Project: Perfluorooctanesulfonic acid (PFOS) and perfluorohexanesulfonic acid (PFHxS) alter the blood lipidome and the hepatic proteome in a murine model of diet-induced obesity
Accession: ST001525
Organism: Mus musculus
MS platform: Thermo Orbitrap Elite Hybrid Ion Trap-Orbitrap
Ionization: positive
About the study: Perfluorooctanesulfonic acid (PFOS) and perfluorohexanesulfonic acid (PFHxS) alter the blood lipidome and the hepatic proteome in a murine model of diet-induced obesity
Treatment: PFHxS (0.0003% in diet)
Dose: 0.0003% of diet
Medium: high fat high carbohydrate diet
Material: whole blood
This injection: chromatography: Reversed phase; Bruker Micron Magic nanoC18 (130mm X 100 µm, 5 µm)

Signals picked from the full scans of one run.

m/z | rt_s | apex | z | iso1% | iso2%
467.102 | 136 | 5.8e5 | - | - | -
637.305 | 136 | 5.2e5 | - | - | -
619.097 | 136 | 5.0e5 | 1 | 50 | -
427.059 | 136 | 4.9e5 | - | - | -
705.190 | 136 | 4.6e5 | 1 | 65 | -
462.146 | 136 | 4.0e5 | - | - | -
704.192 | 136 | 4.0e5 | - | - | -
478.329 | 136 | 3.8e5 | - | - | -
649.145 | 136 | 3.7e5 | 1 | 52 | -
649.114 | 136 | 2.6e5 | - | - | -
469.081 | 136 | 2.5e5 | - | - | -
491.035 | 136 | 2.2e5 | - | - | -
669.155 | 136 | 1.8e5 | - | - | -
393.083 | 168 | 3.3e4 | 1 | 17 | 10
353.013 | 168 | 1.5e4 | - | - | -
467.102 | 175 | 1.0e5 | 1 | 25 | -
393.298 | 175 | 7.6e4 | 1 | 18 | -
536.165 | 182 | 5.1e4 | - | - | -
610.184 | 182 | 3.5e4 | 1 | 41 | 26
537.165 | 187 | 1.9e4 | - | - | -
462.147 | 189 | 2.1e4 | 1 | 25 | 20
521.257 | 1207 | 2.2e4 | 1 | 27 | 4
476.307 | 1215 | 1.4e4 | 1 | 23 | -
565.283 | 1252 | 5.4e4 | 1 | 23 | 4
560.328 | 1252 | 4.1e4 | 1 | 23 | 5
543.301 | 1252 | 3.3e4 | 1 | 20 | 4
525.288 | 1258 | 1.8e4 | 1 | 20 | -
520.333 | 1260 | 1.6e4 | 1 | 22 | 5
604.354 | 1288 | 5.5e4 | 1 | 26 | 6
609.309 | 1288 | 4.6e4 | 1 | 29 | 6
587.327 | 1288 | 3.5e4 | 1 | 26 | 6
564.359 | 1298 | 2.2e4 | 1 | 28 | 6
569.314 | 1298 | 1.6e4 | 1 | 25 | 5
648.380 | 1326 | 8.2e4 | 1 | 30 | 6
653.335 | 1326 | 5.9e4 | 1 | 27 | 6
631.353 | 1326 | 4.3e4 | 1 | 32 | 6
430.888 | 1326 | 1.6e4 | - | - | -
432.885 | 1326 | 1.4e4 | 1 | 8 | 38
519.139 | 1334 | 4.6e4 | 1 | 34 | 23
608.385 | 1334 | 4.1e4 | 1 | 28 | 6
462.147 | 1334 | 2.1e4 | 1 | 29 | 21
613.340 | 1334 | 2.1e4 | 1 | 26 | 6
591.359 | 1334 | 1.8e4 | 1 | 28 | 7
536.165 | 1336 | 5.4e4 | 1 | 35 | 23
447.117 | 1337 | 2.3e4 | - | - | -
692.406 | 1355 | 5.7e4 | 1 | 30 | 8
675.380 | 1355 | 2.3e4 | 1 | 34 | 7
697.362 | 1356 | 3.8e4 | 1 | 30 | 6
652.411 | 1363 | 2.3e4 | 1 | 33 | 6
736.432 | 1387 | 2.8e4 | 1 | 31 | 9
741.388 | 1387 | 1.4e4 | 1 | 39 | 11
780.459 | 1413 | 1.4e4 | 1 | 35 | 10
523.304 | 1453 | 1.6e4 | 2 | 51 | -
545.317 | 1470 | 2.5e4 | 2 | 42 | -
553.830 | 1470 | 1.7e4 | 2 | 57 | -
567.299 | 1470 | 1.7e4 | 2 | 47 | -
564.821 | 1470 | 1.5e4 | 2 | 47 | -
556.308 | 1470 | 1.5e4 | 2 | 57 | -
567.330 | 1486 | 2.2e4 | 2 | 57 | -
575.843 | 1489 | 1.5e4 | 2 | 59 | -
589.343 | 1506 | 2.6e4 | 2 | 62 | -
597.856 | 1506 | 2.1e4 | 2 | 49 | -
611.356 | 1521 | 2.8e4 | 2 | 57 | -
622.347 | 1521 | 1.4e4 | 2 | 49 | -
619.869 | 1522 | 1.8e4 | 2 | 77 | -
633.369 | 1536 | 2.5e4 | 2 | 58 | -
641.883 | 1536 | 1.6e4 | 2 | 59 | -
655.382 | 1551 | 1.5e4 | 2 | 60 | -
413.077 | 1671 | 1.4e4 | 1 | 24 | 4
523.114 | 1803 | 1.8e4 | 1 | 28 | 8
503.108 | 1992 | 4.7e4 | 1 | 31 | 23
610.184 | 1995 | 3.4e4 | 1 | 43 | 29
467.102 | 2013 | 6.6e4 | - | - | -
468.102 | 2021 | 1.6e4 | - | - | -
393.298 | 2022 | 3.0e4 | - | - | -
357.072 | 2025 | 1.5e4 | - | - | -
415.051 | 2032 | 7.4e4 | 1 | 18 | 12
441.152 | 2047 | 4.9e4 | 1 | 18 | -
377.263 | 2051 | 2.1e5 | - | - | -
399.245 | 2051 | 9.6e4 | - | - | -
355.070 | 2056 | 1.1e6 | 1 | 36 | -
359.028 | 2056 | 1.5e5 | 1 | 22 | 17
554.175 | 2056 | 4.2e4 | - | - | -
463.130 | 2056 | 3.1e4 | 1 | 22 | 14
437.193 | 2059 | 2.0e4 | 1 | 24 | -
531.129 | 2063 | 2.0e4 | 1 | 32 | -
486.113 | 2068 | 3.0e5 | - | - | -
412.094 | 2068 | 2.3e5 | - | - | -
487.109 | 2068 | 1.7e5 | 1 | 17 | 4
413.091 | 2068 | 1.1e5 | 1 | 12 | 4
487.092 | 2068 | 1.1e5 | 1 | 28 | 16
561.110 | 2072 | 3.3e4 | 1 | 37 | 24
415.051 | 2081 | 7.0e4 | 1 | 17 | -
449.167 | 2081 | 1.6e4 | 1 | 18 | -
427.186 | 2083 | 4.0e5 | 1 | 20 | 2
405.204 | 2083 | 1.1e5 | 1 | 17 | 2
504.118 | 2083 | 2.6e4 | 1 | 25 | -
425.157 | 2099 | 7.8e4 | - | - | -
555.176 | 2099 | 1.4e4 | - | - | -
415.051 | 2110 | 7.5e4 | 1 | 19 | 12
559.131 | 2120 | 4.7e5 | 1 | 49 | 30
533.097 | 2120 | 3.0e4 | 1 | 26 | -
373.099 | 2123 | 2.8e4 | - | - | -
425.157 | 2126 | 1.4e5 | 1 | 19 | -
427.193 | 2128 | 1.0e5 | 1 | 17 | -
387.181 | 2129 | 3.0e4 | 1 | 20 | -
409.163 | 2132 | 3.7e5 | 1 | 23 | -
381.279 | 2135 | 1.4e4 | - | - | -
376.259 | 2162 | 6.1e6 | 1 | 24 | 3
398.241 | 2162 | 2.5e6 | 1 | 24 | 2
393.286 | 2162 | 2.9e4 | 1 | 16 | -
773.491 | 2162 | 2.5e4 | 1 | 42 | 10
616.175 | 2171 | 2.4e4 | 1 | 34 | 7
554.175 | 2175 | 2.0e4 | 1 | 37 | 24
381.101 | 2175 | 1.4e4 | 1 | 15 | 10
559.131 | 2178 | 4.6e5 | 1 | 48 | 29
381.280 | 2181 | 1.7e4 | - | - | -
423.142 | 2185 | 1.5e4 | - | - | -
513.230 | 2190 | 8.2e4 | 1 | 16 | -
411.121 | 2190 | 2.2e4 | - | - | -
409.176 | 2196 | 2.0e6 | 1 | 21 | 2
387.194 | 2196 | 1.1e6 | 1 | 21 | 2
461.212 | 2196 | 2.7e4 | 1 | 15 | -
453.173 | 2203 | 1.0e5 | 1 | 14 | -
437.193 | 2205 | 2.2e5 | 1 | 24 | 2
506.360 | 2205 | 1.3e5 | 1 | 20 | -
415.211 | 2205 | 2.9e4 | 1 | 21 | -
413.074 | 2211 | 1.6e5 | 1 | 17 | 12
373.256 | 2216 | 2.7e4 | 1 | 14 | -
539.210 | 2224 | 6.9e5 | 1 | 25 | 3
524.371 | 2224 | 1.3e5 | 1 | 19 | -
534.254 | 2224 | 6.3e4 | 1 | 19 | -
517.227 | 2224 | 3.5e4 | 1 | 21 | -
489.070 | 2228 | 3.9e4 | 1 | 24 | -
399.123 | 2228 | 1.6e4 | 1 | 22 | -
782.568 | 2232 | 5.6e4 | 1 | 42 | -
359.239 | 2232 | 3.7e4 | - | - | -
599.266 | 2232 | 3.1e4 | 1 | 27 | -
427.118 | 2232 | 1.8e4 | 1 | 23 | -
760.584 | 2236 | 1.2e5 | 1 | 39 | 9
786.599 | 2236 | 2.3e4 | 1 | 50 | -
758.568 | 2239 | 4.4e4 | 1 | 43 | -
415.069 | 2255 | 1.5e4 | - | - | -
625.246 | 2258 | 8.8e4 | 1 | 21 | 6
485.113 | 2279 | 1.2e6 | 1 | 43 | 29
488.092 | 2309 | 4.5e4 | - | - | -
491.052 | 2309 | 3.0e4 | - | - | -
489.055 | 2325 | 1.5e5 | 1 | 35 | -
487.093 | 2339 | 1.7e5 | 1 | 29 | 15
402.964 | 2347 | 3.9e4 | - | - | -
421.233 | 2349 | 1.5e4 | 1 | 16 | -
577.133 | 2352 | 3.9e4 | 1 | 27 | -
469.081 | 2355 | 7.8e4 | 1 | 22 | 13
401.985 | 2355 | 7.7e4 | - | - | -
411.094 | 2368 | 1.4e6 | 1 | 36 | 20
389.112 | 2368 | 1.5e4 | 1 | 22 | -
360.027 | 2375 | 2.6e4 | 1 | 6 | -
418.995 | 2378 | 1.9e4 | 1 | 27 | -
359.028 | 2381 | 1.4e5 | - | - | -
475.003 | 2384 | 1.1e5 | 1 | 29 | -
549.021 | 2384 | 2.6e4 | - | - | -
361.025 | 2390 | 2.1e4 | 1 | 17 | -
352.341 | 2396 | 2.8e4 | - | - | -
561.110 | 2428 | 1.1e5 | 1 | 34 | 19
425.215 | 2439 | 1.5e4 | - | - | -
633.149 | 2444 | 4.5e4 | 1 | 42 | -
635.128 | 2444 | 2.0e4 | 1 | 51 | 31
383.141 | 2454 | 1.5e4 | 1 | 17 | -
593.156 | 2483 | 1.4e4 | 1 | 42 | 24
431.087 | 2486 | 5.7e5 | 1 | 21 | 4
445.120 | 2486 | 3.3e5 | 1 | 34 | 17
373.098 | 2486 | 2.2e5 | 1 | 2 | 4
633.149 | 2486 | 6.5e4 | 1 | 43 | 23
577.125 | 2486 | 2.4e4 | 1 | 40 | -
374.097 | 2486 | 2.3e4 | 1 | 9 | 4
637.304 | 2501 | 2.1e4 | 1 | 33 | 8
525.179 | 2501 | 1.4e4 | 1 | 26 | -
352.341 | 2505 | 4.1e4 | 1 | 15 | -
469.313 | 2516 | 3.2e4 | 1 | 19 | -
418.996 | 2525 | 1.4e4 | - | - | -
559.131 | 2559 | 1.6e5 | 1 | 40 | 19
519.138 | 2559 | 3.1e4 | 1 | 36 | 21
352.340 | 2570 | 5.8e4 | 1 | 12 | 2
815.213 | 2570 | 5.6e4 | 1 | 74 | 53
543.099 | 2570 | 3.8e4 | 1 | 34 | 20
760.584 | 2570 | 1.6e4 | 1 | 48 | 10
563.074 | 2573 | 4.9e4 | - | - | -
418.996 | 2573 | 2.1e4 | 1 | 28 | 18
549.021 | 2577 | 2.6e4 | - | - | -
709.147 | 2590 | 1.6e4 | 1 | 55 | 37
593.156 | 2595 | 1.9e4 | 1 | 46 | 33
521.117 | 2607 | 1.8e4 | 1 | 41 | 25
634.150 | 2637 | 1.1e5 | 1 | 53 | -
667.175 | 2653 | 3.9e4 | 1 | 51 | 37
593.156 | 2664 | 1.8e4 | 1 | 48 | -
445.120 | 2669 | 9.8e5 | 1 | 41 | 20
358.067 | 2669 | 5.1e5 | 1 | 3 | -
633.149 | 2669 | 2.8e5 | - | - | -
373.098 | 2669 | 2.5e5 | 1 | 9 | 4
359.063 | 2669 | 9.4e4 | - | - | -
636.147 | 2669 | 2.3e4 | - | - | -
369.086 | 2698 | 1.6e4 | - | - | -
783.165 | 2714 | 2.6e4 | 1 | 69 | 44
543.099 | 2727 | 1.2e5 | 1 | 31 | 16
445.120 | 2749 | 1.6e6 | 1 | 44 | 21
503.107 | 2749 | 1.5e6 | 1 | 48 | 27
707.168 | 2749 | 4.3e5 | 1 | 55 | -
358.067 | 2749 | 4.0e5 | - | - | -
667.175 | 2749 | 3.1e5 | 1 | 53 | 31
651.144 | 2749 | 2.4e5 | 1 | 48 | 29
373.098 | 2749 | 2.1e5 | - | - | -
475.003 | 2749 | 2.0e5 | 1 | 28 | 19
352.340 | 2749 | 1.9e5 | 1 | 12 | 1
490.056 | 2749 | 1.5e5 | - | - | -
684.201 | 2749 | 1.1e5 | 1 | 50 | 36
519.138 | 2749 | 1.0e5 | 1 | 35 | -
702.212 | 2749 | 6.7e4 | 1 | 57 | 35
577.125 | 2749 | 6.2e4 | 1 | 43 | 23
521.117 | 2749 | 5.8e4 | 1 | 39 | 18
418.996 | 2749 | 3.9e4 | - | - | -
1115.285 | 2749 | 3.6e4 | - | - | -
565.071 | 2749 | 3.4e4 | 1 | 39 | -
505.087 | 2749 | 3.1e4 | 1 | 42 | 18
507.100 | 2749 | 2.1e4 | - | - | -
579.104 | 2749 | 2.0e4 | 1 | 53 | -
1260.325 | 2749 | 2.0e4 | - | - | -
550.021 | 2749 | 1.7e4 | - | - | -
460.951 | 2749 | 1.6e4 | 1 | 41 | -
449.113 | 2749 | 1.6e4 | - | - | -
362.024 | 2749 | 1.5e4 | - | - | -
638.092 | 2749 | 1.5e4 | - | - | -
617.117 | 2811 | 3.6e4 | 1 | 46 | -
998.286 | 2811 | 3.4e4 | 1 | 86 | -
595.135 | 2811 | 3.1e4 | - | - | -
950.217 | 2811 | 2.0e4 | - | - | -
612.162 | 2811 | 1.5e4 | 1 | 49 | 30
1001.285 | 2811 | 1.4e4 | - | - | -
445.120 | 2830 | 2.5e6 | 1 | 44 | 24
707.168 | 2830 | 8.0e5 | 1 | 59 | 34
359.028 | 2830 | 6.1e5 | 1 | 17 | 13
667.175 | 2830 | 3.9e5 | 1 | 53 | 30
373.098 | 2830 | 3.2e5 | 1 | 4 | 5
651.144 | 2830 | 2.2e5 | 1 | 47 | 30
702.212 | 2830 | 9.5e4 | 1 | 59 | 39
374.097 | 2830 | 3.4e4 | 1 | 8 | -
449.113 | 2830 | 2.9e4 | 1 | 10 | -
413.058 | 2830 | 1.8e4 | 1 | 15 | -
463.131 | 2830 | 1.5e4 | 1 | 20 | -
495.266 | 2851 | 9.6e4 | 1 | 25 | 4
352.340 | 2859 | 1.5e5 | - | - | -
401.985 | 2859 | 8.9e4 | - | - | -
551.327 | 2859 | 4.8e4 | 1 | 32 | -
610.184 | 2883 | 2.5e6 | 1 | 58 | 40
577.126 | 2883 | 1.3e6 | 1 | 52 | 30
929.224 | 2883 | 8.9e5 | 1 | 84 | 74
963.250 | 2883 | 7.0e5 | 1 | 94 | 82
615.139 | 2883 | 6.9e5 | 1 | 51 | 27
489.055 | 2883 | 6.3e5 | 1 | 31 | 18
593.157 | 2883 | 5.7e5 | - | - | -
1003.242 | 2883 | 2.9e5 | 1 | 89 | 75
663.453 | 2883 | 2.8e5 | 1 | 39 | 8
924.269 | 2883 | 2.2e5 | 1 | 82 | 63
617.118 | 2883 | 1.5e5 | 1 | 46 | 25
595.155 | 2883 | 1.4e5 | - | - | -
1112.288 | 2883 | 1.2e5 | 1 | 85 | 59
874.201 | 2883 | 1.1e5 | 1 | 77 | -
1111.287 | 2883 | 1.0e5 | - | - | -
998.287 | 2883 | 8.9e4 | 1 | 89 | 72
418.996 | 2883 | 8.0e4 | 1 | 25 | 18
607.390 | 2883 | 6.8e4 | 1 | 44 | -
1185.306 | 2883 | 5.9e4 | 1 | 113 | -
947.218 | 2883 | 5.3e4 | 1 | 81 | 73
764.572 | 2883 | 4.6e4 | 1 | 56 | 12
1151.279 | 2883 | 3.3e4 | 1 | 96 | 101
855.205 | 2883 | 3.0e4 | 1 | 82 | 51
1259.325 | 2883 | 2.5e4 | 1 | 117 | -
565.565 | 2883 | 2.4e4 | 2 | 43 | -
623.039 | 2883 | 2.3e4 | 1 | 37 | 34
1077.261 | 2883 | 2.2e4 | 1 | 91 | 100
521.117 | 2883 | 2.0e4 | - | - | -
638.091 | 2883 | 2.0e4 | - | - | -
601.177 | 2883 | 1.9e4 | 1 | 38 | 17
1225.298 | 2883 | 1.8e4 | 1 | 113 | 87
631.111 | 2883 | 1.8e4 | 1 | 59 | 40
685.434 | 2883 | 1.8e4 | 1 | 48 | -
727.142 | 2883 | 1.6e4 | 1 | 60 | -
543.135 | 2883 | 1.6e4 | 1 | 35 | -
1146.324 | 2883 | 1.4e4 | 1 | 96 | 79
557.151 | 2883 | 1.3e4 | 1 | 34 | 24
594.158 | 2894 | 2.6e5 | - | - | -
596.155 | 2894 | 4.6e4 | 1 | 33 | -
353.344 | 2894 | 2.0e4 | - | - | -
782.187 | 2902 | 6.6e5 | 1 | 69 | -
873.200 | 2902 | 1.3e5 | - | - | -
367.992 | 2902 | 7.2e4 | - | - | -
857.184 | 2902 | 5.4e4 | 1 | 65 | 59
876.198 | 2902 | 4.7e4 | 1 | 44 | 18
447.099 | 2902 | 3.3e4 | 1 | 29 | -
492.052 | 2902 | 2.8e4 | - | - | -
760.583 | 2902 | 2.3e4 | - | - | -
711.110 | 2902 | 1.5e4 | 1 | 66 | 42
889.232 | 2925 | 2.6e6 | 1 | 88 | 78
741.194 | 2925 | 9.3e5 | 1 | 71 | 49
963.249 | 2925 | 5.5e5 | 1 | 92 | 79
873.200 | 2925 | 2.6e5 | 1 | 80 | 69
776.231 | 2925 | 2.3e5 | 1 | 61 | 42
725.162 | 2925 | 2.0e5 | 1 | 63 | 41
1111.286 | 2925 | 1.8e5 | 1 | 98 | 98
1185.304 | 2925 | 1.2e5 | 1 | 114 | 105
521.117 | 2925 | 3.8e4 | 1 | 30 | -
929.223 | 2930 | 6.9e5 | 1 | 87 | 70
924.268 | 2930 | 2.8e5 | 1 | 80 | 61
651.143 | 2930 | 1.5e5 | 1 | 51 | 30
1003.241 | 2930 | 9.9e4 | 1 | 94 | 66
815.212 | 2930 | 6.3e4 | 1 | 76 | 55
1259.323 | 2930 | 4.9e4 | 1 | 115 | -
947.217 | 2930 | 4.4e4 | 1 | 90 | 57
998.286 | 2930 | 4.3e4 | 1 | 86 | 77
1152.279 | 2930 | 2.8e4 | - | - | -
1225.297 | 2930 | 1.7e4 | 1 | 114 | 104
799.180 | 2930 | 1.6e4 | - | - | -
617.118 | 2964 | 3.7e5 | 1 | 43 | 27
595.136 | 2964 | 2.0e5 | 1 | 44 | 22
612.165 | 2964 | 8.7e4 | 1 | 38 | 27
650.177 | 2964 | 2.1e4 | 1 | 43 | -
647.164 | 2964 | 1.5e4 | 1 | 55 | -
434.087 | 2964 | 1.4e4 | - | - | -
557.151 | 2968 | 4.5e4 | 1 | 43 | 24
400.985 | 2992 | 8.9e5 | 1 | 21 | -
369.086 | 2992 | 3.4e4 | - | - | -
536.164 | 2992 | 3.3e4 | - | - | -
401.021 | 2996 | 2.3e4 | 1 | 41 | -
369.122 | 3000 | 1.0e5 | 1 | 23 | -
369.351 | 3000 | 3.1e4 | 1 | 40 | -
493.049 | 3000 | 2.6e4 | - | - | -
355.070 | 3004 | 2.7e7 | 1 | 35 | 21
577.126 | 3004 | 4.6e6 | 1 | 49 | 29
489.056 | 3004 | 1.8e6 | 1 | 30 | 19
433.082 | 3004 | 4.5e5 | 1 | 14 | 4
418.995 | 3004 | 2.9e5 | 1 | 24 | 20
475.003 | 3004 | 2.5e5 | 1 | 31 | 23
359.063 | 3004 | 2.0e5 | 1 | 11 | -
402.982 | 3004 | 1.1e5 | 1 | 28 | -
402.964 | 3004 | 9.7e4 | 1 | 31 | 19
447.100 | 3004 | 9.7e4 | 1 | 25 | -
1259.325 | 3004 | 7.9e4 | 1 | 115 | -
401.341 | 3004 | 6.4e4 | 1 | 31 | -
875.198 | 3004 | 6.3e4 | 1 | 69 | -
413.058 | 3004 | 5.2e4 | 1 | 27 | -
507.084 | 3004 | 5.2e4 | 1 | 29 | -
443.105 | 3004 | 4.0e4 | 1 | 33 | -
729.140 | 3004 | 2.2e4 | - | - | -
1095.256 | 3004 | 2.0e4 | - | - | -
652.193 | 3004 | 1.7e4 | - | - | -
623.076 | 3004 | 1.6e4 | - | - | -
504.594 | 3004 | 1.6e4 | - | - | -
427.924 | 3004 | 1.5e4 | - | - | -
368.425 | 3004 | 1.5e4 | - | - | -
429.089 | 3008 | 3.3e7 | 1 | 44 | 28
503.108 | 3008 | 3.2e7 | 1 | 49 | 36
445.120 | 3008 | 1.0e7 | 1 | 43 | 23
415.037 | 3008 | 6.0e6 | 1 | 35 | 21
593.157 | 3008 | 3.4e6 | 1 | 51 | 25
359.028 | 3008 | 2.1e6 | 1 | 17 | 13
615.139 | 3008 | 1.7e6 | - | - | -
1037.269 | 3008 | 1.3e6 | 1 | 94 | 87
373.098 | 3008 | 9.9e5 | 1 | 3 | 4
963.250 | 3008 | 9.3e5 | - | - | -
964.250 | 3008 | 9.1e5 | 1 | 83 | 44
507.101 | 3008 | 6.2e5 | 1 | 21 | 4
563.074 | 3008 | 4.2e5 | 1 | 41 | 25
1111.287 | 3008 | 3.6e5 | 1 | 109 | 105
367.992 | 3008 | 3.2e5 | 1 | 17 | 13
1185.306 | 3008 | 2.6e5 | 1 | 117 | -
637.092 | 3008 | 1.7e5 | - | - | -
618.136 | 3008 | 1.5e5 | - | - | -
521.118 | 3008 | 1.4e5 | 1 | 37 | -
373.080 | 3008 | 1.4e5 | - | - | -
374.097 | 3008 | 1.1e5 | 1 | 8 | -
549.021 | 3008 | 1.1e5 | 1 | 39 | 28
873.199 | 3008 | 1.1e5 | - | - | -
449.113 | 3008 | 9.4e4 | 1 | 21 | -
947.218 | 3008 | 7.5e4 | 1 | 70 | 67
1022.237 | 3008 | 7.4e4 | 1 | 65 | 45
389.112 | 3008 | 7.3e4 | - | - | -
382.044 | 3008 | 6.7e4 | 1 | 20 | 19
931.202 | 3008 | 6.5e4 | 1 | 71 | 67
399.005 | 3008 | 6.4e4 | - | - | -
639.090 | 3008 | 6.0e4 | 1 | 40 | -
1021.237 | 3008 | 6.0e4 | - | - | -
580.105 | 3008 | 5.7e4 | - | - | -
653.142 | 3008 | 5.5e4 | - | - | -
581.102 | 3008 | 4.5e4 | - | - | -
460.951 | 3008 | 3.8e4 | 1 | 34 | -
727.143 | 3008 | 3.8e4 | - | - | -
523.132 | 3008 | 3.6e4 | - | - | -
730.159 | 3008 | 3.2e4 | - | - | -
374.079 | 3008 | 3.1e4 | - | - | -
669.173 | 3008 | 3.1e4 | - | - | -
487.075 | 3008 | 2.9e4 | - | - | -
